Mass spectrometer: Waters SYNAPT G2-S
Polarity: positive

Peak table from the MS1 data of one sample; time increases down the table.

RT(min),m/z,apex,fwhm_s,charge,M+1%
4.94,126.971,1.1e3,262,-,-
4.94,486.232,7.6e2,31,-,-
4.94,197.908,2.8e2,28,-,-
4.99,191.143,1.8e3,21,-,-
4.99,356.242,1.1e3,21,-,-
4.99,405.113,8.9e2,28,-,-
4.99,283.165,7.0e2,31,-,-
4.99,191.940,6.7e2,123,-,-
4.99,237.110,4.7e2,21,-,-
4.99,111.968,2.8e2,35,-,-
4.99,168.101,2.7e2,31,-,-
4.99,227.883,2.0e2,48,-,-
5.07,165.090,2.1e3,24,-,-
5.07,537.228,1.7e3,21,-,-
5.07,218.928,1.1e3,140,-,-
5.07,305.185,9.3e2,36,-,-
5.07,156.042,5.4e2,96,-,-
5.07,429.234,4.6e2,44,-,-
5.07,214.917,4.1e2,97,-,-
5.07,280.095,2.8e2,35,-,-
5.07,166.958,2.1e2,44,-,-
5.07,309.936,2.0e2,44,-,-
5.13,457.201,1.7e3,20,-,-
5.13,141.959,1.3e3,181,-,-
5.13,180.101,1.2e3,13,-,-
5.13,409.146,8.9e2,20,-,-
5.13,223.169,8.6e2,24,-,-
5.13,289.101,8.1e2,28,-,-
5.13,209.939,7.5e2,112,-,-
5.13,195.086,4.7e2,43,-,-
5.13,213.923,3.6e2,56,-,-
5.13,124.956,3.5e2,104,-,-
5.13,445.109,3.3e2,36,-,-
5.13,201.887,3.2e2,48,-,-
5.21,209.117,1.1e3,15,-,-
5.21,130.966,7.9e2,143,-,-
5.21,167.917,6.4e2,156,-,-
5.21,137.059,6.3e2,15,-,-
5.21,196.912,4.2e2,84,-,-
5.21,259.094,2.4e2,24,-,-
5.21,102.013,2.3e2,108,-,-
5.27,117.935,1.0e3,229,-,-
5.27,449.141,6.4e2,24,-,-
5.27,181.084,4.9e2,28,-,-
5.27,282.221,4.3e2,148,-,-
5.27,345.177,4.0e2,23,-,-
5.27,130.064,2.4e2,36,-,-
5.32,268.910,1.3e3,67,-,-
5.32,151.922,9.6e2,140,-,-
5.32,208.943,7.0e2,140,-,-
5.32,360.237,5.2e2,12,-,-
5.32,467.183,2.5e2,23,-,-
5.32,285.881,2.3e2,20,-,-
5.32,229.154,2.2e2,20,-,-
5.32,222.959,2.0e2,56,-,-
5.40,223.907,6.3e2,100,-,-
5.40,177.054,5.8e2,51,-,-
5.40,181.933,4.4e2,140,-,-
5.40,250.899,4.3e2,71,-,-
5.40,275.888,2.4e2,23,-,-
5.46,429.171,2.1e3,28,-,-
5.46,317.211,1.3e3,23,-,-
5.46,317.135,2.3e2,24,-,-
5.54,370.222,1.1e3,21,-,-
5.54,137.965,3.2e2,59,-,-
5.59,299.127,2.0e3,20,-,-
5.59,407.129,9.7e2,20,-,-
5.59,331.208,9.5e2,16,-,-
5.59,142.966,8.0e2,100,-,-
5.59,192.949,5.3e2,35,-,-
5.59,143.959,3.1e2,43,-,-
5.59,329.193,2.4e2,16,-,-
5.67,265.142,1.7e3,12,-,-
5.67,123.080,1.3e3,20,-,-
5.67,133.065,1.3e3,15,-,-
5.67,137.096,1.3e3,15,-,-
5.67,485.139,1.0e3,33,-,-
5.67,316.211,5.2e2,28,-,-
5.67,192.924,2.6e2,25,-,-
5.73,223.095,1.7e3,44,-,-
5.73,473.196,9.5e2,16,-,-
5.73,239.058,7.0e2,33,-,-
5.73,103.956,3.2e2,52,-,-
5.79,345.187,1.1e3,20,-,-
5.87,425.140,1.6e3,28,-,-
5.87,373.148,9.6e2,15,-,-
5.87,211.131,8.7e2,45,-,-
5.87,447.122,4.4e2,28,-,-
5.92,231.100,2.0e3,28,-,-
5.92,221.117,1.6e3,28,-,-
5.92,203.106,1.6e3,21,-,-
5.92,239.089,1.3e3,32,-,-
5.92,223.131,1.3e3,25,-,-
5.92,167.070,7.5e2,28,-,-
5.92,361.147,4.3e2,36,-,-
6.00,165.069,1.7e3,49,-,-
6.00,169.101,1.6e3,45,-,-
6.00,215.143,1.6e3,29,-,-
6.00,171.117,1.5e3,17,-,-
6.00,175.112,1.4e3,77,-,-
6.00,205.086,1.0e3,65,-,-
6.00,236.167,9.1e2,44,-,-
6.00,166.084,5.9e2,73,-,-
6.06,201.127,1.7e3,54,-,-
6.06,287.125,1.6e3,29,-,-
6.06,363.103,1.6e3,20,-,-
6.06,305.098,1.6e3,20,-,-
6.06,172.976,1.5e3,81,-,-
6.06,471.213,9.4e2,17,-,-
6.06,120.080,7.4e2,33,-,-
6.06,325.160,4.4e2,28,-,-
6.14,411.198,1.9e3,29,-,-
6.14,217.122,1.8e3,37,-,-
6.14,501.229,1.5e3,37,-,-
6.14,245.116,9.8e2,37,-,-
6.14,159.081,8.7e2,37,-,-
6.14,603.304,8.4e2,20,-,-
6.14,317.120,7.4e2,48,-,-
6.14,281.136,7.0e2,48,-,-
6.14,383.132,6.7e2,37,-,-
6.20,149.133,2.0e3,69,-,-
6.20,121.065,1.8e3,29,-,-
6.20,221.153,1.7e3,66,-,-
6.20,171.080,1.4e3,29,-,-
6.20,301.180,1.3e3,33,-,-
6.20,225.163,9.0e2,61,-,-
6.20,433.143,7.9e2,33,-,-
6.20,175.075,6.7e2,32,-,-
6.20,217.085,5.9e2,48,-,-
6.20,191.070,5.3e2,45,-,-
6.26,435.161,2.0e3,29,-,-
6.26,219.138,2.0e3,49,-,-
6.26,233.153,1.4e3,77,-,-
6.26,118.065,1.3e3,82,-,-
6.26,469.204,9.0e2,37,-,-
6.26,235.095,8.3e2,25,-,-
6.34,167.106,1.5e3,24,-,-
6.34,203.142,1.4e3,49,-,-
6.34,187.148,1.4e3,49,-,-
6.34,490.251,1.1e3,41,-,-
6.34,303.155,1.0e3,57,-,-
6.34,259.132,1.0e3,57,-,-
6.34,273.185,9.6e2,57,-,-
6.34,185.115,8.9e2,65,-,-
6.40,261.147,2.1e3,32,-,-
6.40,232.996,1.8e3,49,-,-
6.40,315.176,1.3e3,24,-,-
6.40,479.187,9.6e2,37,-,-
6.40,219.102,8.1e2,32,-,-
6.40,451.158,7.6e2,20,-,-
6.40,201.091,6.4e2,49,-,-
6.48,503.223,1.7e3,13,-,-
6.48,349.198,1.7e3,17,-,-
6.48,118.086,1.5e3,305,-,-
6.48,401.211,1.5e3,12,-,-
6.48,189.127,1.1e3,42,-,-
6.48,305.136,6.4e2,32,-,-
6.48,207.137,6.3e2,97,-,-
6.54,333.243,2.0e3,36,-,-
6.54,135.080,2.0e3,17,-,-
6.54,119.086,1.9e3,81,-,-
6.54,305.172,1.4e3,49,-,-
6.54,309.167,1.2e3,54,-,-
6.54,289.105,1.0e3,37,-,-
6.54,217.031,9.8e2,61,-,-
6.54,319.189,8.9e2,37,-,-
6.54,325.161,7.4e2,20,-,-
6.54,181.071,6.9e2,89,-,-
6.54,179.106,6.7e2,74,-,-
6.54,177.164,6.0e2,57,-,-
6.54,461.213,5.2e2,32,-,-
6.62,277.217,1.8e3,25,-,-
6.62,219.174,1.7e3,37,-,-
6.62,137.060,1.6e3,20,-,-
6.62,249.147,1.2e3,66,-,-
6.62,205.122,1.0e3,57,-,-
6.62,163.112,1.0e3,57,-,-
6.62,377.193,9.2e2,52,-,-
6.62,395.239,7.0e2,54,-,-
6.62,191.143,6.5e2,36,-,-
6.68,109.101,1.9e3,33,-,-
6.68,535.251,1.3e3,20,-,-
6.68,177.091,1.3e3,45,-,-
6.68,177.127,1.1e3,77,-,-
6.68,397.307,9.5e2,40,-,-
6.68,277.178,9.2e2,29,-,-
6.68,195.138,6.8e2,106,-,-
6.74,319.151,1.4e3,50,-,-
6.74,335.223,7.3e2,49,-,-
6.74,333.204,6.7e2,25,-,-
6.82,403.288,2.0e3,24,-,-
6.82,231.138,1.6e3,61,-,-
6.82,301.141,1.6e3,29,-,-
6.82,481.203,1.6e3,34,-,-
6.82,271.168,1.5e3,49,-,-
6.82,193.122,1.4e3,33,-,-
6.82,301.215,1.4e3,20,-,-
6.82,259.168,8.1e2,37,-,-
6.82,401.214,7.8e2,29,-,-
6.88,483.217,1.4e3,49,-,-
